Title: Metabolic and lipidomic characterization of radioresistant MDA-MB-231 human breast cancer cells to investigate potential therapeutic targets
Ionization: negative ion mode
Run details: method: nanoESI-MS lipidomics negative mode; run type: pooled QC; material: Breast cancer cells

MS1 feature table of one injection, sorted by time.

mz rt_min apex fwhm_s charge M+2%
509.7 1.72 3.2e3 4 - -
775.6 1.72 2.8e3 4 - -
758.0 1.72 3.7e3 1 - -
590.3 1.72 4.1e3 2 - -
622.2 1.72 2.5e3 1 - -
611.3 1.72 5.1e3 5 - -
631.8 1.72 3.0e3 4 - -
719.6 1.72 2.9e3 7 - -
507.0 1.72 2.8e3 5 - -
595.2 1.72 5.9e3 6 - -
606.9 1.72 4.8e3 7 - -
592.3 1.72 4.6e3 6 - -
511.0 1.73 5.2e3 5 1 -
575.9 1.73 3.3e3 2 - -
864.6 1.73 3.0e3 7 - -
553.2 1.73 2.7e3 5 - -
577.0 1.73 2.6e3 5 - -
642.2 1.73 2.3e3 6 - -
812.4 1.73 2.2e3 2 1 -
775.5 1.73 3.2e3 7 - -
834.5 1.73 3.0e3 9 - -
1064.5 1.73 3.0e3 16 1 -
549.2 1.73 2.7e3 14 - -
510.4 1.73 2.2e3 1 - -
886.7 1.73 4.7e3 2 - -
774.6 1.73 2.7e3 9 - -
833.5 1.73 2.6e3 10 - -
588.4 1.73 3.5e3 6 - -
539.6 1.73 3.1e3 1 - -
632.4 1.73 2.8e3 3 - -
630.7 1.73 2.7e3 4 - -
1058.4 1.73 2.4e3 4 - -
804.4 1.73 2.4e3 7 - -
552.7 1.73 2.4e3 3 - -
590.0 1.74 4.5e3 7 - -
594.8 1.74 3.9e3 2 - -
819.4 1.74 3.8e3 6 - -
591.8 1.74 3.6e3 3 - -
1086.7 1.74 2.2e3 19 1 -
863.6 1.74 4.4e3 7 - -
718.5 1.74 4.3e3 8 - -
631.2 1.74 2.7e3 7 - -
575.7 1.74 2.7e3 3 - -
1012.6 1.74 2.2e3 15 - -
616.0 1.74 6.0e3 7 - -
509.0 1.74 5.2e3 6 - -
582.8 1.74 5.9e3 4 - -
588.7 1.74 3.6e3 10 - -
590.6 1.74 3.1e3 2 - -
783.3 1.74 2.3e3 3 - -
623.3 1.74 2.2e3 1 - -
789.2 1.75 5.3e3 14 - -
887.6 1.75 4.7e3 4 - -
540.0 1.75 3.6e3 11 - -
597.4 1.75 2.8e3 11 - -
548.1 1.75 2.4e3 3 - -
633.7 1.75 2.3e3 12 - -
1068.3 1.75 2.3e3 4 - -
612.7 1.75 4.0e3 6 - -
614.0 1.75 3.9e3 13 - -
589.2 1.75 3.6e3 5 - -
600.1 1.75 3.2e3 9 - -
635.1 1.75 2.4e3 12 - -
1061.2 1.75 2.3e3 1 - -
721.5 1.75 2.2e3 2 - -
762.4 1.75 2.9e3 11 - -
589.8 1.75 2.8e3 1 - -
776.7 1.75 2.5e3 4 - -
553.0 1.75 2.2e3 6 - -
789.4 1.76 5.2e3 4 - -
630.8 1.76 3.2e3 20 - -
888.5 1.76 2.6e3 6 1 -
552.5 1.76 2.6e3 1 - -
1068.0 1.76 2.4e3 5 1 -
609.6 1.76 5.3e3 7 - -
806.3 1.76 3.6e3 14 - -
508.5 1.76 3.4e3 4 - -
632.7 1.76 3.2e3 14 - -
1062.2 1.76 2.4e3 9 - -
883.5 1.76 2.3e3 15 - -
766.5 1.76 2.2e3 8 - -
596.2 1.76 5.9e3 8 - -
568.2 1.76 5.7e3 4 - -
595.3 1.76 5.3e3 2 - -
608.2 1.76 5.2e3 1 - -
818.4 1.76 4.3e3 11 - -
835.8 1.76 3.1e3 1 1 -
776.5 1.76 2.9e3 8 1 -
630.1 1.76 2.4e3 6 - -
557.1 1.76 4.4e3 16 - -
551.2 1.76 3.3e3 7 - -
580.9 1.76 3.1e3 7 - -
844.4 1.76 2.7e3 13 - -
792.5 1.76 2.5e3 2 - -
749.6 1.76 2.5e3 7 - -
746.4 1.76 2.3e3 5 - -
554.9 1.76 2.3e3 6 - -
1038.3 1.76 2.2e3 1 - -
807.1 1.77 4.8e3 3 - -
576.1 1.77 4.3e3 7 - -
